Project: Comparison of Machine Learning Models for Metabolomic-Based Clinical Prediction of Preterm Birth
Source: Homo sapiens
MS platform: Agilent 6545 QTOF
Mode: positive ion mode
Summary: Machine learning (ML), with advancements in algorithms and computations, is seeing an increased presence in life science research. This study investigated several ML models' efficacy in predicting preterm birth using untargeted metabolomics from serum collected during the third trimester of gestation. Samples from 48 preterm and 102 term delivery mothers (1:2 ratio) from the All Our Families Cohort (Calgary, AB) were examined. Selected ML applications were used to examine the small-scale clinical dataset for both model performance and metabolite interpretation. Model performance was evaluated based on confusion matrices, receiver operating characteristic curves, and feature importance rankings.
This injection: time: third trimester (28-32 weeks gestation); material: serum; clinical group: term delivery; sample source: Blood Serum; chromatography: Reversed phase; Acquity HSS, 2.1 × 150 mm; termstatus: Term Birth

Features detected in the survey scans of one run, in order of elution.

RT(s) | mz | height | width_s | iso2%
312 | 249.109 | 2.0e3 | 8 | -
312 | 135.044 | 1.1e3 | 4 | -
312 | 164.104 | 1.1e3 | 3 | -
312 | 240.121 | 9.3e2 | 4 | -
312 | 267.156 | 8.3e2 | 3 | -
312 | 107.513 | 6.6e2 | 4 | -
312 | 553.318 | 6.3e2 | 5 | -
313 | 210.065 | 3.5e3 | 3 | -
313 | 190.081 | 3.9e3 | 3 | -
313 | 252.128 | 1.6e3 | 8 | -
313 | 212.062 | 1.2e3 | 3 | -
313 | 405.208 | 9.2e2 | 8 | -
313 | 210.112 | 5.4e2 | 5 | -
314 | 263.125 | 1.7e3 | 3 | -
314 | 211.132 | 5.5e2 | 30 | -
315 | 317.193 | 2.5e3 | 9 | -
315 | 217.107 | 7.6e2 | 5 | -
315 | 194.117 | 7.5e2 | 4 | -
315 | 207.159 | 1.9e3 | 11 | -
315 | 209.115 | 1.5e3 | 13 | -
315 | 709.775 | 3.1e3 | 3 | -
315 | 717.758 | 2.1e3 | 4 | -
315 | 291.112 | 1.7e3 | 11 | -
315 | 135.080 | 6.3e2 | 6 | -
316 | 698.785 | 2.6e3 | 4 | -
316 | 720.766 | 2.1e3 | 3 | -
316 | 266.174 | 6.9e2 | 3 | -
316 | 243.120 | 1.4e3 | 7 | -
316 | 123.057 | 1.1e3 | 10 | -
316 | 316.172 | 1.1e3 | 5 | -
316 | 284.185 | 6.5e2 | 4 | -
316 | 283.115 | 2.3e3 | 4 | -
316 | 428.230 | 5.5e2 | 4 | -
317 | 186.149 | 8.1e2 | 6 | -
317 | 222.110 | 7.4e2 | 4 | -
317 | 279.120 | 2.3e3 | 5 | -
317 | 386.241 | 1.0e3 | 5 | -
317 | 297.130 | 1.2e3 | 4 | -
318 | 295.151 | 3.4e3 | 11 | -
318 | 497.308 | 7.3e2 | 8 | -
318 | 231.158 | 3.8e3 | 3 | -
318 | 206.115 | 1.5e3 | 4 | -
318 | 253.104 | 2.1e3 | 6 | -
318 | 144.062 | 7.1e2 | 4 | -
318 | 343.172 | 3.5e3 | 5 | -
318 | 208.131 | 2.2e3 | 5 | -
318 | 139.112 | 6.5e2 | 5 | -
319 | 184.206 | 5.8e2 | 4 | -
319 | 239.127 | 1.7e3 | 5 | -
320 | 479.281 | 3.3e3 | 7 | -
320 | 449.234 | 7.2e2 | 6 | -
320 | 327.177 | 6.9e2 | 11 | -
320 | 450.241 | 6.4e2 | 4 | -
320 | 288.126 | 5.3e2 | 4 | -
320 | 245.114 | 6.4e2 | 5 | -
321 | 267.156 | 1.6e3 | 4 | -
321 | 321.130 | 1.1e3 | 12 | -
321 | 231.023 | 2.6e3 | 3 | -
321 | 197.078 | 9.6e2 | 4 | -
321 | 221.115 | 3.0e3 | 5 | -
322 | 325.125 | 2.2e3 | 3 | -
322 | 163.073 | 7.9e2 | 3 | -
322 | 281.135 | 9.6e2 | 17 | -
322 | 215.065 | 4.0e3 | 9 | -
322 | 249.109 | 1.8e3 | 6 | -
322 | 266.047 | 6.3e2 | 9 | -
322 | 208.065 | 5.1e2 | 8 | -
323 | 293.135 | 1.4e3 | 10 | -
323 | 385.158 | 5.5e2 | 6 | -
323 | 190.076 | 5.2e2 | 9 | -
323 | 153.091 | 2.3e3 | 10 | -
323 | 167.038 | 7.5e2 | 10 | -
324 | 209.048 | 1.8e3 | 8 | -
324 | 207.099 | 2.4e3 | 4 | -
324 | 197.117 | 1.4e3 | 3 | -
324 | 272.185 | 1.2e3 | 4 | -
324 | 277.141 | 9.1e2 | 4 | -
325 | 125.541 | 1.8e3 | 11 | -
325 | 125.096 | 1.0e3 | 11 | -
325 | 619.751 | 2.1e3 | 3 | -
325 | 213.121 | 9.8e2 | 4 | -
325 | 630.740 | 9.7e2 | 3 | -
325 | 331.171 | 6.3e2 | 11 | -
326 | 638.724 | 2.1e3 | 3 | -
326 | 171.101 | 1.5e3 | 12 | -
326 | 523.308 | 2.1e3 | 7 | -
326 | 183.101 | 1.0e3 | 4 | -
326 | 286.200 | 1.2e3 | 3 | -
326 | 179.106 | 5.4e2 | 7 | -
327 | 399.234 | 5.4e2 | 2 | -
327 | 247.087 | 1.3e3 | 3 | -
327 | 121.557 | 5.1e2 | 3 | -
327 | 373.182 | 1.4e3 | 3 | -
327 | 101.043 | 7.5e2 | 3 | -
328 | 241.104 | 2.5e3 | 4 | -
328 | 425.300 | 2.1e3 | 3 | -
328 | 221.078 | 1.8e3 | 4 | -
328 | 283.115 | 1.3e3 | 4 | -
328 | 107.070 | 7.5e2 | 3 | -
328 | 223.169 | 9.4e2 | 4 | -
328 | 494.268 | 5.4e2 | 3 | -
329 | 227.161 | 6.5e2 | 4 | -
329 | 109.064 | 6.5e2 | 6 | -
329 | 608.376 | 5.7e2 | 4 | -
329 | 241.204 | 1.4e3 | 4 | -
329 | 182.190 | 1.1e3 | 4 | -
329 | 213.049 | 8.3e2 | 3 | -
329 | 386.240 | 6.2e2 | 3 | -
329 | 287.146 | 3.5e3 | 3 | -
329 | 123.081 | 2.2e3 | 4 | -
330 | 343.172 | 2.2e3 | 4 | -
330 | 253.105 | 1.2e3 | 6 | -
330 | 309.166 | 6.6e2 | 7 | -
330 | 273.169 | 2.6e3 | 4 | -
330 | 134.547 | 1.3e3 | 3 | -
330 | 211.094 | 1.1e3 | 5 | -
330 | 227.059 | 9.1e2 | 3 | -
330 | 233.076 | 8.2e2 | 4 | -
331 | 214.143 | 1.1e3 | 3 | -
331 | 497.308 | 6.6e2 | 5 | -
331 | 253.141 | 3.5e3 | 4 | -
331 | 197.079 | 7.9e2 | 4 | -
331 | 247.092 | 6.1e2 | 4 | -
331 | 567.334 | 1.4e3 | 7 | -
332 | 215.127 | 1.2e3 | 4 | -
332 | 233.138 | 6.0e2 | 3 | -
332 | 375.197 | 6.2e2 | 10 | -
332 | 272.154 | 5.5e2 | 9 | -
332 | 156.559 | 5.2e2 | 3 | -
333 | 299.182 | 8.0e2 | 7 | -
333 | 277.102 | 6.3e2 | 5 | -
333 | 113.060 | 5.9e2 | 4 | -
333 | 291.120 | 7.7e2 | 6 | -
333 | 154.123 | 5.9e2 | 4 | -
334 | 202.017 | 1.1e3 | 3 | -
334 | 137.054 | 7.1e2 | 6 | -
335 | 241.104 | 2.2e3 | 5 | -
335 | 160.991 | 1.9e3 | 3 | -
335 | 252.180 | 7.8e2 | 5 | -
335 | 225.146 | 6.9e2 | 4 | -
335 | 159.065 | 6.2e2 | 4 | -
335 | 235.154 | 2.6e3 | 6 | -
335 | 283.151 | 1.9e3 | 4 | -
335 | 217.990 | 9.4e2 | 4 | -
335 | 208.035 | 7.4e2 | 3 | -
335 | 101.060 | 2.1e3 | 6 | -
337 | 267.120 | 1.9e3 | 12 | -
337 | 197.115 | 1.2e3 | 5 | -
337 | 351.111 | 6.6e2 | 3 | -
337 | 611.359 | 6.5e2 | 8 | -
337 | 86.518 | 6.1e2 | 4 | -
337 | 345.187 | 7.5e2 | 12 | -
337 | 208.131 | 6.6e2 | 4 | -
337 | 244.155 | 5.3e2 | 8 | -
338 | 191.128 | 3.4e3 | 4 | -
338 | 235.092 | 1.5e3 | 5 | -
338 | 245.174 | 1.3e3 | 3 | -
338 | 71.085 | 1.0e3 | 4 | -
338 | 450.274 | 1.0e3 | 8 | -
338 | 307.151 | 9.5e2 | 5 | -
338 | 311.145 | 6.9e2 | 9 | -
338 | 213.110 | 4.1e3 | 4 | -
338 | 188.000 | 3.9e3 | 4 | -
338 | 99.080 | 2.6e3 | 4 | -
338 | 218.087 | 1.6e3 | 3 | -
338 | 465.200 | 1.5e3 | 3 | -
338 | 202.113 | 1.1e3 | 3 | -
338 | 201.096 | 9.9e2 | 4 | -
338 | 434.159 | 9.8e2 | 2 | -
338 | 296.155 | 9.3e2 | 2 | -
338 | 247.088 | 7.1e2 | 3 | -
338 | 401.183 | 6.6e2 | 3 | -
338 | 444.315 | 6.2e2 | 8 | -
338 | 136.056 | 6.0e2 | 5 | -
338 | 403.229 | 5.7e2 | 10 | -
338 | 217.082 | 2.3e3 | 3 | -
338 | 292.070 | 1.4e3 | 4 | -
338 | 281.099 | 1.1e3 | 9 | -
338 | 117.091 | 9.0e2 | 3 | -
338 | 155.107 | 6.8e2 | 8 | -
338 | 291.052 | 5.8e2 | 3 | -
338 | 126.549 | 5.6e2 | 9 | -
338 | 223.049 | 5.2e2 | 3 | -
339 | 172.028 | 1.8e3 | 4 | -
339 | 109.101 | 1.5e3 | 4 | -
339 | 285.066 | 8.8e2 | 5 | -
339 | 127.111 | 7.2e2 | 4 | -
339 | 211.131 | 5.9e2 | 5 | -
339 | 161.065 | 1.4e3 | 5 | -
339 | 419.224 | 7.5e2 | 9 | -
339 | 156.068 | 6.3e2 | 4 | -
339 | 186.221 | 1.1e3 | 4 | -
339 | 167.117 | 7.1e2 | 5 | -
340 | 275.100 | 2.5e3 | 3 | -
340 | 177.089 | 2.0e3 | 4 | -
340 | 184.206 | 1.2e3 | 3 | -
340 | 273.120 | 9.5e2 | 4 | -
340 | 191.031 | 7.0e2 | 4 | -
340 | 234.112 | 3.7e3 | 3 | -
341 | 142.122 | 8.6e2 | 5 | -
341 | 188.107 | 7.3e2 | 3 | -
341 | 205.133 | 6.5e2 | 4 | -
341 | 235.130 | 7.5e2 | 4 | -
341 | 122.097 | 9.0e2 | 5 | -
341 | 139.112 | 6.0e2 | 7 | -
342 | 205.084 | 2.6e3 | 5 | -
342 | 475.206 | 1.4e3 | 3 | -
342 | 494.300 | 9.4e2 | 8 | -
342 | 220.131 | 7.9e2 | 4 | -
343 | 269.136 | 2.9e3 | 6 | -
343 | 207.159 | 2.0e3 | 3 | -
343 | 267.156 | 1.0e3 | 5 | -
343 | 224.185 | 5.5e2 | 3 | -
344 | 176.070 | 7.0e2 | 4 | -
344 | 333.144 | 3.1e3 | 4 | -
344 | 247.153 | 6.4e2 | 3 | -
344 | 280.165 | 1.0e3 | 4 | -
345 | 488.342 | 5.1e2 | 7 | -
346 | 227.164 | 9.7e2 | 3 | -
346 | 135.117 | 8.3e2 | 4 | -
346 | 263.185 | 8.4e2 | 3 | -
346 | 250.165 | 6.2e2 | 5 | -
346 | 153.127 | 1.7e3 | 3 | -
346 | 151.070 | 1.1e3 | 3 | -
346 | 355.125 | 9.0e2 | 3 | -
346 | 463.250 | 7.1e2 | 8 | -
346 | 315.177 | 7.0e2 | 4 | -
346 | 333.214 | 5.2e2 | 6 | -
347 | 98.984 | 2.0e3 | 3 | -
347 | 357.188 | 3.8e3 | 6 | -
347 | 310.201 | 6.9e2 | 6 | -
348 | 309.226 | 1.1e3 | 6 | -
348 | 301.161 | 5.3e2 | 9 | -
348 | 537.324 | 3.5e3 | 8 | -
348 | 309.130 | 7.2e2 | 4 | -
349 | 314.232 | 1.4e3 | 2 | -
349 | 200.128 | 1.2e3 | 2 | -
349 | 265.104 | 1.2e3 | 4 | -
349 | 169.086 | 1.1e3 | 20 | -
349 | 421.222 | 6.9e2 | 4 | -
349 | 206.115 | 5.8e2 | 3 | -
349 | 164.070 | 5.4e2 | 2 | -
349 | 241.141 | 2.1e3 | 4 | -
349 | 269.099 | 1.7e3 | 6 | -
349 | 239.162 | 9.1e2 | 11 | -
349 | 203.104 | 6.7e2 | 3 | -
349 | 327.176 | 6.5e2 | 3 | -
349 | 251.089 | 3.3e3 | 6 | -
349 | 205.083 | 1.9e3 | 7 | -
349 | 274.141 | 1.6e3 | 3 | -
349 | 246.130 | 1.2e3 | 4 | -
349 | 136.056 | 1.0e3 | 2 | -
349 | 225.110 | 8.8e2 | 6 | -
349 | 300.216 | 7.8e2 | 3 | -
349 | 112.991 | 6.2e2 | 9 | -
350 | 311.146 | 9.4e2 | 6 | -
350 | 341.190 | 7.8e2 | 4 | -
350 | 217.589 | 6.9e2 | 5 | -
350 | 296.108 | 5.3e2 | 4 | -
350 | 223.049 | 2.0e3 | 4 | -
350 | 161.065 | 1.4e3 | 10 | -
350 | 298.173 | 1.0e3 | 4 | -
350 | 301.141 | 6.5e2 | 2 | -
350 | 314.148 | 6.4e2 | 4 | -
351 | 425.212 | 3.2e3 | 4 | -
351 | 202.113 | 2.8e3 | 4 | -
351 | 343.067 | 2.5e3 | 4 | -
351 | 419.194 | 2.3e3 | 4 | -
351 | 235.092 | 2.3e3 | 8 | -
351 | 229.076 | 1.8e3 | 5 | -
351 | 273.071 | 1.3e3 | 4 | -
351 | 324.136 | 1.1e3 | 4 | -
351 | 263.058 | 1.1e3 | 4 | -
351 | 332.120 | 8.1e2 | 4 | -
351 | 345.158 | 7.4e2 | 4 | -
351 | 327.143 | 7.2e2 | 5 | -
351 | 217.087 | 6.9e2 | 4 | -
351 | 231.107 | 6.7e2 | 4 | -
351 | 432.163 | 6.4e2 | 4 | -
351 | 469.192 | 6.2e2 | 5 | -
351 | 297.172 | 4.2e3 | 4 | -
351 | 455.171 | 3.9e3 | 4 | 34
351 | 307.158 | 3.8e3 | 4 | -
351 | 291.052 | 3.5e3 | 4 | -
351 | 321.121 | 2.8e3 | 4 | -
351 | 155.038 | 2.2e3 | 5 | -
351 | 456.140 | 7.8e2 | 4 | -
351 | 331.617 | 6.6e2 | 4 | -
351 | 140.068 | 6.1e2 | 6 | -
351 | 220.086 | 5.9e2 | 4 | -
351 | 303.080 | 5.6e2 | 3 | -
351 | 131.929 | 5.3e2 | 4 | -
351 | 416.148 | 5.2e2 | 3 | -
351 | 313.148 | 2.9e3 | 4 | -
351 | 212.098 | 2.9e3 | 5 | -
351 | 281.098 | 2.1e3 | 5 | -
351 | 360.057 | 1.3e3 | 4 | -
351 | 403.228 | 1.1e3 | 5 | -
351 | 107.966 | 9.9e2 | 4 | -
351 | 273.109 | 8.6e2 | 5 | -
351 | 245.047 | 5.8e2 | 4 | -
351 | 189.049 | 5.6e2 | 4 | -
351 | 259.099 | 5.1e2 | 7 | -
352 | 219.089 | 1.6e3 | 4 | -
352 | 297.062 | 1.5e3 | 4 | -
352 | 117.091 | 9.8e2 | 5 | -
352 | 190.001 | 8.2e2 | 5 | -
352 | 203.110 | 6.6e2 | 4 | -
352 | 203.065 | 1.0e3 | 3 | -
352 | 375.234 | 2.7e3 | 9 | -
353 | 581.349 | 2.2e3 | 8 | -
353 | 156.068 | 7.6e2 | 6 | -
353 | 71.085 | 1.5e3 | 8 | -
354 | 329.193 | 2.6e3 | 6 | -
354 | 241.104 | 2.6e3 | 4 | -
354 | 274.658 | 1.9e3 | 3 | -
354 | 196.131 | 9.1e2 | 4 | -
354 | 290.044 | 9.1e2 | 6 | -
354 | 404.194 | 8.9e2 | 3 | -
354 | 179.082 | 5.5e2 | 3 | -
354 | 357.157 | 5.1e2 | 3 | -
354 | 172.028 | 2.0e3 | 10 | -
354 | 237.109 | 1.8e3 | 10 | -
354 | 179.599 | 1.4e3 | 4 | -
354 | 129.090 | 9.1e2 | 3 | -
354 | 125.095 | 6.7e2 | 4 | -
354 | 173.054 | 6.2e2 | 3 | -
354 | 582.352 | 5.7e2 | 8 | -
354 | 417.179 | 5.5e2 | 3 | -
354 | 181.122 | 6.9e2 | 4 | -
355 | 279.156 | 2.2e3 | 8 | -
355 | 295.171 | 6.7e2 | 2 | -
355 | 299.145 | 5.4e2 | 21 | -
355 | 251.125 | 2.0e3 | 10 | -
355 | 355.126 | 1.6e3 | 3 | -
355 | 105.051 | 9.5e2 | 5 | -
355 | 363.271 | 5.9e2 | 2 | -
356 | 156.138 | 9.7e2 | 4 | -
356 | 229.141 | 1.7e3 | 4 | -
356 | 179.105 | 1.5e3 | 4 | -
357 | 374.214 | 1.7e3 | 5 | -
357 | 273.167 | 1.6e3 | 4 | -
357 | 152.016 | 9.3e2 | 3 | -
357 | 420.264 | 6.9e2 | 10 | -
358 | 223.130 | 3.5e3 | 4 | -
358 | 625.375 | 1.3e3 | 7 | -
358 | 223.094 | 1.0e3 | 13 | -
359 | 195.099 | 1.1e3 | 4 | -
359 | 287.183 | 2.6e3 | 5 | -
359 | 231.060 | 6.5e2 | 5 | -
360 | 333.144 | 2.9e3 | 3 | -
360 | 144.138 | 1.9e3 | 4 | -
360 | 209.079 | 1.2e3 | 4 | -
360 | 310.200 | 6.6e2 | 4 | -
360 | 139.112 | 6.5e2 | 5 | -
360 | 224.127 | 7.7e2 | 6 | -
361 | 669.402 | 7.7e2 | 7 | -
361 | 288.216 | 6.4e2 | 3 | -
361 | 346.196 | 5.3e2 | 10 | -
362 | 295.151 | 2.4e3 | 5 | -
362 | 280.019 | 1.1e3 | 3 | -
362 | 149.024 | 1.3e3 | 4 | -
363 | 257.136 | 8.6e2 | 9 | -
363 | 239.029 | 5.3e2 | 2 | -
363 | 464.290 | 1.1e3 | 9 | -
363 | 203.104 | 3.1e3 | 4 | -
363 | 181.123 | 6.7e2 | 4 | -
364 | 108.052 | 5.2e2 | 3 | -
365 | 261.107 | 1.6e3 | 4 | -
365 | 177.149 | 1.5e3 | 3 | -
365 | 163.568 | 1.4e3 | 4 | -
365 | 458.331 | 5.7e2 | 10 | -
365 | 309.130 | 1.6e3 | 6 | -
365 | 313.161 | 8.4e2 | 8 | -
365 | 368.208 | 7.4e2 | 8 | -
365 | 143.054 | 8.9e2 | 4 | -
365 | 285.101 | 6.9e2 | 4 | -
366 | 247.153 | 1.9e3 | 3 | -
366 | 291.118 | 1.9e3 | 4 | -
366 | 222.045 | 7.7e2 | 3 | -
366 | 317.192 | 6.5e2 | 4 | -
366 | 236.126 | 1.1e3 | 3 | -
366 | 142.122 | 7.1e2 | 6 | -
366 | 244.026 | 6.9e2 | 3 | -
366 | 265.104 | 6.1e2 | 7 | -
367 | 251.125 | 2.5e3 | 5 | -
367 | 224.041 | 5.2e2 | 2 | -
367 | 319.114 | 8.9e2 | 3 | -
367 | 253.104 | 6.1e2 | 5 | -
367 | 239.162 | 2.1e3 | 4 | -
368 | 271.150 | 2.4e3 | 4 | -
368 | 255.120 | 1.3e3 | 4 | -
368 | 253.141 | 3.2e3 | 8 | -
368 | 178.086 | 9.3e2 | 3 | -
368 | 277.104 | 7.2e2 | 5 | -
369 | 390.221 | 6.2e2 | 7 | -
369 | 225.110 | 8.3e2 | 12 | -
370 | 202.099 | 1.5e3 | 4 | -
370 | 182.117 | 7.1e2 | 3 | -
370 | 224.081 | 5.4e2 | 3 | -
